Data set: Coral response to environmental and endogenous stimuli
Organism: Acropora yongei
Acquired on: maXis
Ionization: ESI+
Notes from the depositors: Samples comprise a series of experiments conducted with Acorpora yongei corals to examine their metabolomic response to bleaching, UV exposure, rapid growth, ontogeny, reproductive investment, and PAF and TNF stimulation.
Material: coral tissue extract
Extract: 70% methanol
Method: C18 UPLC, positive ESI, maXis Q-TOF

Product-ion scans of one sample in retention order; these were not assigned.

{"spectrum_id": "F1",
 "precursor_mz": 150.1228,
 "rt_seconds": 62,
 "data": {"94.060": 128,"95.070": 51,"104.011": 119,"105.055": 97,"106.061": 51,"119.073": 99,"120.079": 97,"122.093": 94,"134.097": 327,"135.076": 44,"135.104": 1000,"135.176": 90,"136.108": 205,"137.077": 64}}

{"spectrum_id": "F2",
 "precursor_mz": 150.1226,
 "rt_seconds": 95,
 "data": {"90.907": 169,"106.065": 114,"115.053": 153,"116.929": 134,"117.077": 134,"119.073": 131,"120.080": 352,"122.088": 125,"132.081": 185,"134.096": 886,"135.103": 1000,"136.110": 120,"137.108": 109,"150.125": 131}}

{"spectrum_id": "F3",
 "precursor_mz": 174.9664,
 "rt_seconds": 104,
 "data": {"106.964": 149,"115.968": 154,"116.993": 144,"122.948": 219,"124.977": 162,"133.982": 269,"136.935": 179,"138.952": 1000,"140.956": 139,"142.983": 157,"156.963": 764,"158.972": 530,"170.959": 154,"172.971": 152}}

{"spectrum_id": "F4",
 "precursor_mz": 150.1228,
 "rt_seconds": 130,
 "data": {"93.068": 91,"105.004": 95,"106.964": 107,"107.086": 107,"108.085": 115,"117.055": 93,"118.061": 93,"120.080": 172,"121.083": 97,"123.951": 121,"134.098": 299,"134.937": 135,"135.104": 1000,"136.106": 111}}

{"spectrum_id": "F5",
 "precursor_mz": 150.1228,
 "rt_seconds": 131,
 "data": {"90.904": 111,"94.079": 103,"95.931": 38,"103.053": 107,"106.069": 128,"116.941": 65,"119.075": 92,"120.080": 119,"133.982": 132,"134.063": 98,"134.098": 642,"135.105": 1000,"136.104": 186,"150.125": 201}}

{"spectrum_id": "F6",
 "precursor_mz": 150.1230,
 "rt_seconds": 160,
 "data": {"91.050": 103,"106.062": 130,"107.065": 68,"108.085": 82,"116.935": 91,"118.065": 80,"120.080": 320,"121.088": 177,"122.095": 73,"131.974": 66,"133.088": 83,"134.098": 532,"135.105": 1000,"139.864": 92}}

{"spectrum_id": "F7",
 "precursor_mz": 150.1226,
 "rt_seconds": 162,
 "data": {"67.038": 81,"89.054": 98,"92.053": 87,"94.089": 136,"103.053": 106,"116.056": 102,"120.082": 510,"134.097": 892,"134.942": 79,"135.105": 1000,"135.903": 77,"136.107": 433,"137.105": 100,"148.107": 122}}

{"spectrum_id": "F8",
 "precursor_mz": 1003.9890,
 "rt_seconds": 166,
 "data": {"192.949": 120,"265.112": 126,"618.933": 132,"735.794": 167,"778.815": 195,"790.097": 186,"792.683": 176,"858.149": 141,"943.989": 1000,"944.564": 113,"944.971": 204,"945.977": 157,"949.187": 107,"951.218": 145}}

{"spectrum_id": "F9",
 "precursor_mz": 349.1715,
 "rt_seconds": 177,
 "data": {"123.076": 885,"131.086": 869,"139.004": 967,"147.118": 918,"150.012": 803,"193.057": 951,"229.088": 738,"229.878": 803,"269.920": 983,"275.177": 869,"289.143": 803,"314.212": 885,"319.824": 853,"320.879": 1000}}

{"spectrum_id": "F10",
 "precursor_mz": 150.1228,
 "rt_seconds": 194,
 "data": {"90.976": 65,"103.059": 112,"107.075": 62,"110.978": 63,"116.934": 102,"118.061": 63,"120.082": 203,"121.077": 82,"122.062": 81,"134.096": 277,"134.942": 76,"135.105": 1000,"136.106": 271,"137.112": 92}}

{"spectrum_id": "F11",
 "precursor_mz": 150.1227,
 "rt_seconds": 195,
 "data": {"91.057": 72,"106.066": 74,"107.076": 84,"108.085": 70,"116.934": 117,"118.071": 70,"120.082": 398,"121.090": 60,"124.018": 64,"126.970": 72,"134.096": 492,"135.104": 1000,"136.109": 153,"138.088": 67}}

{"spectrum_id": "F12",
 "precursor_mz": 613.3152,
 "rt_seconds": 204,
 "data": {"181.087": 662,"297.163": 823,"303.038": 676,"354.128": 1000,"404.961": 720,"410.788": 676,"439.767": 853,"471.833": 750,"479.528": 750,"484.085": 823,"488.860": 676,"497.079": 911,"513.280": 720,"566.834": 662}}

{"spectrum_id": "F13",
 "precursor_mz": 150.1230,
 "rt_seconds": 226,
 "data": {"88.956": 59,"91.050": 51,"93.053": 50,"94.068": 48,"106.066": 55,"107.076": 45,"117.068": 48,"119.071": 59,"120.081": 213,"121.083": 53,"133.094": 46,"134.097": 381,"135.106": 1000,"136.108": 164}}

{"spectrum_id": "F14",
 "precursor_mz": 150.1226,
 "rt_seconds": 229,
 "data": {"93.074": 42,"103.057": 44,"104.062": 51,"106.063": 56,"107.074": 48,"118.069": 101,"120.083": 125,"122.099": 51,"132.084": 85,"134.098": 399,"134.945": 51,"135.105": 1000,"136.109": 202,"148.114": 44}}

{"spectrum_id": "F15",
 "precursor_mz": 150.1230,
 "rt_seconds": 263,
 "data": {"92.053": 41,"107.074": 69,"107.088": 30,"115.054": 39,"116.935": 58,"117.075": 34,"119.071": 30,"120.082": 104,"121.083": 46,"134.097": 420,"135.105": 1000,"136.105": 33,"138.091": 30,"148.116": 39}}

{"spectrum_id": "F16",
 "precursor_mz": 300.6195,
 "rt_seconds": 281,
 "data": {"107.083": 470,"136.933": 320,"175.074": 385,"191.066": 350,"196.908": 340,"203.049": 325,"205.122": 345,"212.113": 340,"213.130": 330,"235.133": 560,"244.136": 1000,"253.139": 770,"259.116": 335,"291.129": 330}}

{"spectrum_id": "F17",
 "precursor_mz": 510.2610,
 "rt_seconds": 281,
 "data": {"95.089": 275,"104.108": 283,"237.115": 407,"239.090": 302,"251.127": 415,"279.166": 264,"319.241": 260,"324.204": 283,"337.191": 252,"397.668": 430,"451.272": 299,"456.252": 771,"474.262": 1000,"504.265": 515}}

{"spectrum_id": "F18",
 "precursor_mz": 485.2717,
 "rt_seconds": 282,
 "data": {"158.081": 115,"197.076": 107,"227.144": 154,"302.176": 105,"337.249": 289,"338.269": 236,"412.284": 1000,"413.289": 452,"430.294": 657,"431.309": 138,"466.315": 116,"467.334": 205,"470.285": 120,"483.255": 256}}

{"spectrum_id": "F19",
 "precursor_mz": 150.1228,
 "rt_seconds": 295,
 "data": {"102.914": 50,"104.049": 37,"115.055": 39,"118.067": 74,"119.075": 47,"120.082": 352,"121.088": 49,"123.100": 40,"134.097": 451,"134.125": 48,"135.105": 1000,"136.107": 148,"136.131": 44,"148.110": 101}}

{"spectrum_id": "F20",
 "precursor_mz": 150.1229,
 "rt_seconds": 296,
 "data": {"93.073": 33,"103.055": 36,"105.057": 37,"106.068": 32,"107.080": 31,"108.085": 26,"117.068": 27,"120.082": 169,"121.088": 27,"134.098": 479,"134.131": 35,"135.105": 1000,"136.107": 140,"148.112": 46}}

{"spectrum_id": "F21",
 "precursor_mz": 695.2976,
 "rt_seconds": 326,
 "data": {"227.122": 458,"235.130": 477,"237.115": 1000,"283.113": 514,"356.146": 448,"357.658": 589,"358.147": 477,"397.169": 505,"424.268": 486,"506.243": 570,"521.278": 486,"529.273": 467,"530.006": 626,"548.188": 495}}

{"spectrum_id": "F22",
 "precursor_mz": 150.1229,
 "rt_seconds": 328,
 "data": {"62.075": 30,"91.055": 33,"92.050": 46,"106.069": 39,"108.081": 45,"117.070": 33,"120.081": 225,"121.085": 39,"133.092": 39,"134.097": 460,"135.104": 1000,"136.109": 152,"137.108": 45,"148.115": 38}}

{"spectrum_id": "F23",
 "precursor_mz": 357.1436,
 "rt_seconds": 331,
 "data": {"121.066": 240,"121.107": 203,"133.101": 387,"147.033": 237,"156.033": 220,"195.108": 590,"203.909": 217,"204.108": 233,"219.025": 287,"227.053": 207,"228.059": 1000,"275.040": 270,"276.133": 397,"311.181": 213}}

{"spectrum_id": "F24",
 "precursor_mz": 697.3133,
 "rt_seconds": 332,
 "data": {"229.127": 712,"260.223": 788,"281.211": 788,"309.166": 939,"347.086": 879,"357.161": 1000,"358.162": 970,"469.786": 758,"533.775": 848,"535.182": 728,"535.311": 818,"586.817": 894,"589.013": 864,"695.421": 818}}

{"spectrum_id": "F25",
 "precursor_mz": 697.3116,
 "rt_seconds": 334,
 "data": {"97.065": 857,"123.045": 1000,"181.087": 729,"189.087": 743,"225.102": 814,"237.069": 771,"335.180": 957,"394.287": 857,"407.220": 872,"418.883": 771,"455.256": 843,"479.276": 757,"494.739": 743,"497.274": 743}}

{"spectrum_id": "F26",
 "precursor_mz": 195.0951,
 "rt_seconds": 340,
 "data": {"95.051": 286,"101.951": 141,"112.021": 143,"116.935": 114,"121.029": 1000,"121.064": 135,"124.007": 151,"134.947": 151,"139.040": 157,"150.064": 122,"151.062": 157,"156.956": 157,"174.968": 100}}

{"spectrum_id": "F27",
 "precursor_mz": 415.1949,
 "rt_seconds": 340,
 "data": {"99.040": 85,"103.055": 87,"104.068": 87,"105.071": 87,"107.088": 151,"119.087": 1000,"120.091": 158,"129.057": 90,"135.081": 472,"137.099": 87,"153.055": 90,"157.045": 103,"219.147": 80,"242.044": 94}}

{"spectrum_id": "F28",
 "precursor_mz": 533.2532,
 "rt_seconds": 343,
 "data": {"166.100": 622,"191.143": 561,"247.136": 610,"259.065": 682,"266.985": 792,"277.058": 670,"347.186": 573,"386.834": 646,"411.353": 622,"419.857": 610,"439.838": 597,"524.828": 610,"531.258": 646,"531.336": 1000}}

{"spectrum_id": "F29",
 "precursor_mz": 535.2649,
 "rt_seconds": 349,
 "data": {"160.049": 226,"171.021": 207,"176.069": 216,"179.108": 238,"194.929": 169,"209.086": 176,"235.161": 188,"293.201": 182,"305.141": 172,"356.886": 179,"371.228": 166,"376.871": 201,"406.889": 176,"533.280": 1000}}

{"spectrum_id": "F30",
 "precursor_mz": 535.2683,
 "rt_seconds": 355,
 "data": {"104.108": 1000,"104.125": 563,"104.991": 602,"132.100": 699,"249.120": 631,"252.148": 767,"265.103": 621,"267.125": 641,"293.866": 738,"295.109": 670,"400.858": 583,"402.841": 796,"405.850": 680,"533.346": 573}}

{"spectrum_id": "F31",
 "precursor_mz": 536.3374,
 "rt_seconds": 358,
 "data": {"104.106": 1000,"105.110": 147,"123.040": 269,"132.103": 249,"137.059": 158,"151.045": 150,"161.095": 163,"209.028": 147,"249.178": 172,"337.121": 150,"347.204": 163,"391.210": 174,"533.315": 158,"534.267": 163}}

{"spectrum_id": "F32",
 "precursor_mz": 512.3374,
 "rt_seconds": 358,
 "data": {"104.108": 1000,"132.104": 790,"151.145": 283,"159.116": 317,"162.021": 410,"164.085": 283,"183.058": 317,"213.142": 283,"234.130": 307,"265.047": 322,"289.850": 337,"329.098": 322,"347.252": 268,"349.232": 390}}

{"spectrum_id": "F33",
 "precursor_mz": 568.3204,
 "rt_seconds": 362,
 "data": {"107.967": 160,"125.013": 170,"137.068": 183,"184.076": 1000,"185.127": 192,"195.137": 224,"267.116": 179,"294.163": 163,"315.197": 167,"335.100": 186,"393.225": 196,"393.252": 179,"428.868": 167,"509.240": 176}}

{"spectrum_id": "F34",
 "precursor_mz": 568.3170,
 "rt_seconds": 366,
 "data": {"104.107": 570,"125.001": 100,"126.001": 97,"132.991": 94,"184.074": 1000,"185.078": 135,"221.151": 92,"239.099": 119,"251.147": 100,"258.112": 133,"303.166": 94,"411.144": 117,"550.324": 127,"565.376": 98}}

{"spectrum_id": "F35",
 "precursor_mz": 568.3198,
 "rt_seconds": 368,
 "data": {"86.096": 178,"104.110": 354,"147.118": 240,"170.089": 209,"181.090": 175,"184.076": 1000,"185.076": 178,"250.120": 252,"341.252": 200,"349.035": 191,"369.202": 215,"371.251": 175,"395.889": 188,"566.365": 206}}

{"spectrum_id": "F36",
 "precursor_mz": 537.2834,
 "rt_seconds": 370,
 "data": {"171.100": 809,"194.934": 794,"223.121": 838,"237.112": 868,"273.197": 824,"293.123": 765,"307.228": 765,"341.974": 941,"359.207": 941,"367.190": 912,"477.344": 986,"525.951": 1000,"534.231": 986,"535.188": 794}}

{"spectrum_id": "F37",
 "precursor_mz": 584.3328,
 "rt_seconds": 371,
 "data": {"107.973": 191,"121.103": 172,"123.113": 178,"148.064": 233,"183.026": 182,"247.158": 162,"323.870": 166,"344.196": 172,"383.838": 169,"387.335": 182,"476.192": 185,"481.248": 344,"525.283": 1000,"526.283": 392}}

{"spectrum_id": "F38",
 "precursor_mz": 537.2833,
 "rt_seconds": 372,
 "data": {"223.133": 620,"292.230": 652,"349.117": 620,"349.219": 544,"350.170": 1000,"361.167": 533,"363.221": 848,"378.224": 533,"414.022": 544,"425.319": 533,"447.270": 555,"452.309": 533,"478.109": 641,"517.355": 544}}

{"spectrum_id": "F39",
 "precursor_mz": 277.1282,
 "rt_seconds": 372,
 "data": {"101.951": 165,"121.097": 165,"126.981": 147,"131.004": 296,"143.081": 147,"149.023": 1000,"152.952": 149,"156.040": 219,"168.995": 173,"169.060": 147,"174.141": 149,"194.934": 147,"218.161": 200,"247.048": 173}}

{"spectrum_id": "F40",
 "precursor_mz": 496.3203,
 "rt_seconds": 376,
 "data": {"104.109": 223,"124.997": 85,"184.075": 1000,"185.074": 147,"186.084": 78,"222.120": 78,"293.167": 129,"309.128": 89,"389.241": 81,"419.259": 78,"435.210": 78,"477.283": 79,"478.330": 136,"493.364": 90}}

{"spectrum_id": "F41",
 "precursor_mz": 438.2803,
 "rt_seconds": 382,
 "data": {"95.085": 127,"112.985": 125,"125.097": 141,"221.113": 157,"238.032": 143,"251.131": 172,"264.028": 151,"266.287": 1000,"267.288": 413,"268.287": 141,"284.294": 166,"323.128": 139,"381.999": 129,"435.288": 143}}

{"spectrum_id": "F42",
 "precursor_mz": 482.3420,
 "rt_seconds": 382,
 "data": {"104.108": 1000,"152.094": 147,"184.076": 407,"209.080": 135,"211.093": 147,"265.102": 135,"265.248": 140,"276.075": 190,"311.961": 150,"321.175": 132,"355.107": 150,"400.316": 145,"421.220": 198,"443.884": 180}}

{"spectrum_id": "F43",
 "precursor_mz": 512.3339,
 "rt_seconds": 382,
 "data": {"109.103": 98,"125.019": 91,"148.988": 100,"243.945": 106,"247.978": 91,"278.226": 96,"338.999": 103,"370.143": 95,"384.863": 93,"396.911": 105,"409.257": 247,"453.207": 96,"453.281": 1000,"454.289": 221}}

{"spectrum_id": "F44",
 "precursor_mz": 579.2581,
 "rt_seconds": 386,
 "data": {"127.111": 232,"148.044": 229,"197.071": 202,"235.134": 225,"313.278": 185,"317.377": 229,"351.740": 205,"353.265": 1000,"354.270": 530,"363.208": 235,"377.907": 192,"395.276": 301,"397.213": 192,"463.338": 209}}

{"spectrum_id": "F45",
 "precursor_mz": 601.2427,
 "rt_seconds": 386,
 "data": {"145.107": 725,"275.048": 797,"343.030": 768,"349.132": 754,"384.829": 1000,"404.164": 870,"425.253": 768,"441.794": 797,"477.252": 956,"481.815": 811,"487.225": 913,"500.208": 884,"502.284": 855,"516.713": 754}}

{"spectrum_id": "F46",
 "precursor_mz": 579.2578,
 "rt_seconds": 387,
 "data": {"149.018": 480,"163.082": 157,"179.068": 154,"230.996": 165,"249.002": 319,"301.921": 170,"307.165": 175,"353.267": 1000,"354.267": 368,"354.339": 154,"394.216": 167,"475.376": 175,"481.307": 191,"577.396": 177}}

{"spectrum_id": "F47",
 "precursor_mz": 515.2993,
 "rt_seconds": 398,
 "data": {"121.101": 908,"123.080": 750,"135.005": 855,"138.939": 671,"171.134": 1000,"245.122": 842,"252.085": 671,"287.092": 776,"315.193": 803,"353.268": 763,"389.253": 750,"405.013": 776,"497.310": 711,"512.283": 724}}

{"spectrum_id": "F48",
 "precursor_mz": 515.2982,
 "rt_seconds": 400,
 "data": {"121.062": 541,"135.000": 592,"185.041": 1000,"191.113": 541,"221.095": 643,"319.224": 582,"333.263": 541,"365.134": 551,"370.339": 704,"371.171": 714,"377.261": 582,"403.165": 521,"420.808": 561,"438.325": 561}}

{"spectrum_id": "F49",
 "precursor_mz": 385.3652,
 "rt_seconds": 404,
 "data": {"123.043": 191,"123.078": 184,"127.080": 247,"164.082": 177,"190.986": 247,"256.898": 167,"267.281": 188,"283.958": 167,"289.221": 198,"302.886": 278,"304.888": 167,"324.324": 1000,"325.328": 333,"326.328": 215}}

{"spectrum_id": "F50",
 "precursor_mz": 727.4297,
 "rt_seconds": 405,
 "data": {"106.952": 549,"135.005": 805,"192.949": 695,"197.087": 597,"198.083": 793,"249.120": 719,"309.128": 1000,"311.182": 585,"372.084": 744,"414.215": 744,"425.241": 524,"451.886": 671,"588.043": 524,"672.301": 585}}

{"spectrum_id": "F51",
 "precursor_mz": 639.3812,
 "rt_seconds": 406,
 "data": {"158.966": 666,"181.076": 600,"243.939": 567,"249.170": 678,"250.152": 500,"255.121": 744,"300.922": 511,"381.175": 544,"450.998": 666,"477.852": 644,"484.816": 711,"581.402": 511,"636.434": 1000,"637.438": 678}}

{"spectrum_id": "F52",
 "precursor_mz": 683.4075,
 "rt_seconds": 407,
 "data": {"109.097": 719,"125.062": 1000,"138.091": 906,"253.104": 750,"293.170": 828,"307.238": 735,"338.167": 765,"366.858": 735,"395.264": 750,"402.154": 875,"417.857": 891,"519.875": 906,"556.758": 953,"592.845": 938}}

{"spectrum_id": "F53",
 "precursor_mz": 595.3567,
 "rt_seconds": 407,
 "data": {"156.009": 490,"191.057": 560,"207.105": 620,"219.141": 520,"245.150": 480,"295.153": 640,"301.170": 530,"303.863": 520,"354.159": 500,"372.867": 570,"423.224": 780,"593.378": 1000,"593.417": 520,"593.486": 520}}

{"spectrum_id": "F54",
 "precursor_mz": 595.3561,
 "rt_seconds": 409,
 "data": {"107.973": 985,"211.151": 1000,"265.112": 1000,"268.160": 762,"311.192": 778,"345.127": 810,"351.210": 889,"384.840": 825,"404.332": 889,"419.979": 842,"421.220": 810,"484.391": 746,"507.247": 778,"592.399": 858}}

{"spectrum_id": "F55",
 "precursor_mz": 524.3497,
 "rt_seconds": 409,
 "data": {"104.107": 637,"105.116": 196,"124.996": 187,"127.062": 232,"151.035": 219,"167.104": 177,"181.047": 206,"184.004": 206,"184.075": 1000,"185.082": 225,"223.888": 187,"239.124": 187,"247.136": 180,"364.860": 190}}

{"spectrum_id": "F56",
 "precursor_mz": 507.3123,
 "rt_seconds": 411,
 "data": {"123.043": 855,"179.108": 695,"191.069": 913,"253.110": 695,"265.242": 695,"280.165": 870,"284.905": 725,"295.150": 739,"303.170": 725,"315.137": 1000,"349.158": 797,"367.324": 754,"439.142": 840,"505.338": 826}}

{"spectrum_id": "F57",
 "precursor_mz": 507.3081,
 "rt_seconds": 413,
 "data": {"112.054": 557,"123.040": 526,"135.062": 557,"139.072": 1000,"251.015": 557,"270.329": 577,"311.118": 598,"328.936": 588,"343.753": 536,"371.160": 536,"425.220": 639,"439.234": 546,"458.322": 691,"505.332": 536}}

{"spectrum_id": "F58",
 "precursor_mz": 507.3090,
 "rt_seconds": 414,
 "data": {"113.059": 769,"123.080": 1000,"147.017": 962,"183.104": 744,"240.915": 731,"255.092": 654,"336.143": 808,"337.151": 833,"337.195": 731,"349.225": 667,"357.948": 795,"394.836": 731,"445.315": 718,"505.297": 795}}

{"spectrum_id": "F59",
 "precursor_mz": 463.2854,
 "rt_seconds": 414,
 "data": {"97.103": 769,"107.964": 785,"125.000": 908,"218.922": 754,"233.033": 846,"249.101": 738,"263.117": 877,"266.102": 1000,"277.141": 800,"312.887": 785,"353.109": 923,"406.302": 923,"443.312": 938,"447.261": 800}}

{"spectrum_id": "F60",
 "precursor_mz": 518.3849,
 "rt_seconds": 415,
 "data": {"104.107": 1000,"132.102": 498,"233.081": 216,"234.905": 212,"267.060": 247,"271.167": 247,"305.169": 271,"309.054": 224,"324.887": 298,"341.304": 227,"377.296": 231,"386.309": 227,"388.801": 259,"515.279": 239}}

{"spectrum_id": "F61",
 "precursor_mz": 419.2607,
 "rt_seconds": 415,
 "data": {"111.049": 743,"121.026": 986,"124.115": 714,"142.062": 857,"203.069": 743,"207.042": 671,"231.138": 671,"302.103": 1000,"311.164": 800,"314.981": 629,"320.872": 829,"347.156": 643,"377.207": 714,"417.239": 757}}

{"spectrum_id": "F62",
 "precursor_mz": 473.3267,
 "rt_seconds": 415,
 "data": {"109.099": 833,"137.131": 728,"147.080": 864,"213.076": 925,"226.079": 879,"247.170": 819,"275.127": 1000,"329.130": 758,"337.045": 864,"338.999": 909,"387.321": 743,"408.818": 1000,"410.167": 788,"417.308": 955}}

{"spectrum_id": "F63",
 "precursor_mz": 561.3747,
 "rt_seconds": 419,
 "data": {"123.043": 891,"143.005": 1000,"184.080": 610,"223.133": 647,"288.926": 634,"308.866": 634,"336.950": 647,"346.234": 793,"405.149": 769,"409.926": 659,"447.232": 732,"449.267": 622,"503.262": 610,"559.330": 622}}

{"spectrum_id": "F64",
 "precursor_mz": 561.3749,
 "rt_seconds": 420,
 "data": {"107.967": 746,"123.040": 662,"191.077": 1000,"209.077": 718,"209.120": 803,"240.915": 634,"249.080": 859,"284.002": 817,"288.920": 718,"293.175": 620,"360.868": 718,"501.268": 732,"518.339": 718,"548.092": 620}}

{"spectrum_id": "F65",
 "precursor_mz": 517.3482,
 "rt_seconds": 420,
 "data": {"97.099": 727,"158.966": 647,"205.088": 591,"254.756": 602,"267.158": 591,"322.175": 784,"323.236": 773,"377.145": 693,"403.281": 739,"409.246": 602,"442.858": 591,"462.371": 613,"463.261": 591,"515.349": 1000}}

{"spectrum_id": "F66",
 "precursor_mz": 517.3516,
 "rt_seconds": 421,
 "data": {"107.969": 757,"224.944": 828,"235.128": 714,"251.132": 800,"278.907": 828,"281.138": 1000,"297.092": 657,"309.258": 757,"335.214": 814,"341.175": 743,"413.209": 685,"415.279": 814,"451.214": 657,"457.254": 814}}

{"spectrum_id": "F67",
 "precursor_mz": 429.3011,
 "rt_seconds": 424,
 "data": {"123.040": 761,"135.049": 704,"151.069": 916,"191.013": 888,"226.954": 901,"240.986": 888,"252.113": 732,"281.138": 648,"311.291": 662,"329.210": 620,"330.200": 845,"341.201": 761,"373.232": 732,"387.143": 1000}}

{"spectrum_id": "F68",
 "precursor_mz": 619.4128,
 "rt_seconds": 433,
 "data": {"158.971": 867,"184.075": 850,"194.073": 917,"202.987": 934,"262.150": 800,"267.158": 883,"278.897": 783,"291.119": 817,"423.831": 850,"445.269": 917,"458.839": 1000,"463.832": 983,"531.380": 833,"602.044": 917}}

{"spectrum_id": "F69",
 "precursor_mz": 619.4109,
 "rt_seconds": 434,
 "data": {"107.963": 678,"177.069": 678,"221.116": 540,"282.910": 1000,"307.141": 644,"367.145": 552,"376.879": 552,"391.282": 552,"419.809": 552,"420.923": 563,"472.833": 552,"505.390": 586,"544.199": 563,"570.209": 575}}

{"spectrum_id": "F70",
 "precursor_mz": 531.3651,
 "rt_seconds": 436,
 "data": {"90.978": 897,"150.908": 862,"244.929": 844,"262.927": 844,"263.863": 965,"267.126": 862,"317.168": 1000,"321.175": 879,"367.202": 897,"394.284": 897,"427.148": 879,"451.337": 897,"483.350": 931,"529.336": 931}}

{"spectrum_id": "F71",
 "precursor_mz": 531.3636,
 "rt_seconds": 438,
 "data": {"123.040": 433,"158.968": 1000,"183.031": 460,"204.117": 478,"239.121": 407,"240.073": 478,"262.925": 487,"288.923": 442,"408.911": 442,"420.869": 442,"471.194": 407,"473.328": 690,"474.331": 602,"493.408": 442}}

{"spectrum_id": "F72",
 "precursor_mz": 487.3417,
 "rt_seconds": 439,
 "data": {"109.099": 667,"157.027": 505,"159.121": 476,"235.124": 552,"281.879": 514,"302.844": 495,"315.122": 962,"334.219": 638,"343.262": 448,"367.192": 753,"368.203": 1000,"385.207": 476,"458.246": 524,"481.413": 467}}

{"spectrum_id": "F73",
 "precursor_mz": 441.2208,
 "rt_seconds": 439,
 "data": {"115.078": 779,"137.136": 706,"139.035": 721,"147.046": 971,"180.071": 1000,"271.121": 750,"308.194": 868,"314.868": 735,"319.184": 691,"321.271": 926,"331.123": 735,"347.249": 706,"439.317": 750,"441.221": 662}}

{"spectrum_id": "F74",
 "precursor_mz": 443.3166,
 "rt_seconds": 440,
 "data": {"107.969": 1000,"131.086": 955,"149.092": 895,"181.087": 1000,"189.016": 910,"193.054": 940,"194.001": 821,"203.024": 806,"230.161": 970,"250.104": 925,"253.113": 925,"317.168": 985,"356.826": 761,"386.200": 806}}

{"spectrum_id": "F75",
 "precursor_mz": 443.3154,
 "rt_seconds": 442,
 "data": {"213.064": 794,"224.100": 1000,"226.951": 559,"261.129": 809,"305.211": 677,"317.122": 691,"345.279": 750,"356.101": 647,"381.292": 897,"386.274": 794,"389.756": 780,"396.238": 588,"406.247": 632,"441.234": 735}}

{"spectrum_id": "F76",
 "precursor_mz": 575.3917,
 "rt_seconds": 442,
 "data": {"104.993": 932,"107.969": 726,"115.078": 808,"179.065": 1000,"245.119": 904,"249.146": 740,"315.119": 671,"347.175": 658,"377.257": 685,"453.305": 658,"477.191": 658,"489.125": 863,"517.274": 753,"550.092": 712}}

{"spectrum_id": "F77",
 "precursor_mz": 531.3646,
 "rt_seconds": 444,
 "data": {"134.991": 1000,"137.047": 682,"139.079": 773,"221.107": 863,"252.129": 833,"300.880": 667,"323.147": 788,"332.965": 727,"362.905": 712,"370.868": 712,"401.245": 682,"415.246": 955,"434.836": 788,"529.306": 863}}

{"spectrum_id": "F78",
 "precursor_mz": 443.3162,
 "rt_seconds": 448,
 "data": {"185.135": 827,"208.022": 614,"220.936": 774,"229.190": 627,"248.913": 560,"263.162": 534,"267.920": 760,"289.153": 1000,"302.159": 894,"315.123": 560,"334.074": 560,"358.147": 640,"385.196": 560,"398.201": 600}}

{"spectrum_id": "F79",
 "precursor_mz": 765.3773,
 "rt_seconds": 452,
 "data": {"129.990": 160,"135.060": 184,"226.945": 323,"383.136": 181,"416.203": 157,"428.893": 172,"430.894": 145,"561.269": 145,"561.306": 196,"565.778": 163,"594.334": 208,"635.321": 151,"653.344": 1000,"654.353": 255}}

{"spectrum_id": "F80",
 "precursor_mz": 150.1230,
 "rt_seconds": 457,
 "data": {"91.054": 29,"106.065": 30,"107.074": 16,"115.051": 20,"118.066": 21,"119.073": 17,"120.082": 222,"121.085": 30,"132.081": 14,"133.082": 19,"134.098": 527,"135.105": 1000,"136.109": 174,"148.115": 40}}

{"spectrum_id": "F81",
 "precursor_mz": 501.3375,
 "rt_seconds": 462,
 "data": {"158.973": 873,"192.076": 794,"223.088": 953,"230.911": 921,"237.112": 921,"278.901": 905,"279.911": 699,"293.068": 1000,"300.200": 953,"326.870": 857,"363.158": 857,"366.881": 857,"381.066": 715,"499.794": 905}}

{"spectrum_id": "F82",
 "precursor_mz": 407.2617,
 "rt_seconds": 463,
 "data": {"109.100": 186,"124.955": 189,"139.112": 192,"163.074": 195,"166.095": 169,"167.107": 208,"198.041": 192,"210.077": 169,"281.173": 902,"294.173": 222,"295.151": 1000,"296.156": 238,"339.226": 212,"365.187": 179}}

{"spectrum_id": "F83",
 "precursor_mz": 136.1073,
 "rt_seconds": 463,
 "data": {"93.072": 163,"106.067": 155,"107.070": 145,"116.060": 158,"118.061": 126,"119.060": 153,"120.080": 421,"121.089": 1000,"122.093": 174,"125.974": 155,"134.100": 187}}

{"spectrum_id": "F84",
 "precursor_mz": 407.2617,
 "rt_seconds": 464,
 "data": {"109.105": 522,"115.076": 388,"120.089": 463,"169.050": 381,"196.072": 485,"223.091": 508,"226.912": 388,"249.114": 448,"281.175": 762,"295.152": 1000,"333.227": 388,"347.264": 425,"405.154": 463,"405.201": 411}}

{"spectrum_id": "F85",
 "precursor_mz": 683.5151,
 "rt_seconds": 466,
 "data": {"193.093": 110,"214.991": 96,"244.963": 133,"262.236": 96,"268.966": 98,"297.136": 100,"335.129": 96,"353.266": 1000,"353.324": 114,"354.271": 292,"355.271": 134,"356.341": 114,"357.153": 114,"586.089": 96}}

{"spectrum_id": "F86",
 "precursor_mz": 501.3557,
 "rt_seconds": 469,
 "data": {"142.123": 557,"158.961": 545,"209.083": 614,"224.168": 579,"226.951": 1000,"269.139": 682,"327.220": 568,"333.296": 636,"373.051": 568,"401.296": 500,"407.837": 636,"415.322": 557,"429.231": 511,"499.270": 523}}

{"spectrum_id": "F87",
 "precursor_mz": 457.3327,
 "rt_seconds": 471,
 "data": {"111.083": 687,"123.943": 687,"135.005": 1000,"184.986": 890,"193.068": 781,"235.121": 953,"239.789": 813,"271.115": 609,"301.067": 766,"373.206": 719,"383.187": 641,"388.221": 641,"415.270": 719,"436.685": 1000}}

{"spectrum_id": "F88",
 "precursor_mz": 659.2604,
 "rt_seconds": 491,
 "data": {"287.126": 691,"360.320": 764,"361.166": 970,"386.188": 736,"391.170": 1000,"424.822": 809,"427.863": 809,"534.308": 764,"550.764": 750,"627.289": 691,"639.304": 706,"651.189": 838,"651.630": 721,"657.374": 721}}

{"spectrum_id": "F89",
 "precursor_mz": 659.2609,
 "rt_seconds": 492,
 "data": {"288.920": 672,"289.932": 641,"301.226": 828,"307.161": 859,"321.086": 781,"343.034": 1000,"370.918": 625,"408.883": 625,"430.837": 1000,"450.306": 656,"520.833": 891,"574.746": 735,"601.512": 813,"656.391": 656}}

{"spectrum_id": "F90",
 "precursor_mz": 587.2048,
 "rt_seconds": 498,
 "data": {"107.969": 302,"164.925": 288,"263.150": 273,"301.233": 351,"437.181": 268,"493.232": 341,"501.218": 254,"512.213": 302,"513.232": 288,"527.215": 639,"528.226": 263,"529.193": 371,"543.234": 1000,"544.250": 605}}

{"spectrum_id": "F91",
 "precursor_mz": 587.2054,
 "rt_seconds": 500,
 "data": {"117.090": 447,"179.068": 496,"226.954": 545,"266.904": 594,"277.105": 512,"329.828": 407,"385.176": 537,"422.868": 423,"480.820": 423,"483.222": 748,"484.207": 553,"527.197": 561,"543.243": 797,"544.246": 1000}}
